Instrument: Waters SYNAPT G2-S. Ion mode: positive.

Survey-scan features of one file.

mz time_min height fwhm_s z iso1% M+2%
751.2292 7.99 5.7e2 35 - - -
316.9815 7.99 5.1e2 45 - - -
101.0093 7.99 5.1e2 28 - - -
638.9017 7.99 4.1e2 28 - - -
676.8635 7.99 3.8e2 40 - - -
622.9302 7.99 3.7e2 28 - - -
371.0640 7.99 3.5e2 48 - - -
129.1027 7.99 3.1e2 40 - - -
102.9683 7.99 2.9e2 56 - - -
328.2100 7.99 2.7e2 28 - - -
767.9300 7.99 2.2e2 28 - - -
149.0237 8.04 9.9e2 77 - - -
636.9074 8.04 9.9e2 20 - - -
255.0905 8.04 8.9e2 52 - - -
620.9333 8.04 8.6e2 48 - - -
721.5008 8.04 7.9e2 40 - - -
350.9259 8.04 6.7e2 53 - - -
345.0380 8.04 6.5e2 25 - - -
249.0376 8.04 6.4e2 20 - - -
101.0084 8.04 6.4e2 56 - - -
598.9499 8.04 6.0e2 28 - - -
142.0350 8.04 5.5e2 25 - - -
761.9197 8.04 4.9e2 45 - - -
271.2010 8.04 4.9e2 73 - - -
187.9567 8.04 4.7e2 48 - - -
707.9884 8.04 4.1e2 32 - - -
220.0302 8.04 3.3e2 28 - - -
437.9802 8.04 3.3e2 40 - - -
149.0991 8.04 3.1e2 53 - - -
664.0350 8.12 1.1e3 20 - - -
430.1559 8.12 1.1e3 12 - - -
826.9945 8.12 1.1e3 20 - - -
560.9976 8.12 9.7e2 33 - - -
576.9730 8.12 8.1e2 23 - - -
275.0028 8.12 7.2e2 15 - - -
165.9654 8.12 4.5e2 35 - - -
204.9961 8.12 4.4e2 35 - - -
457.9541 8.12 4.0e2 28 - - -
725.9615 8.12 3.2e2 40 - - -
399.2499 8.12 2.9e2 32 - - -
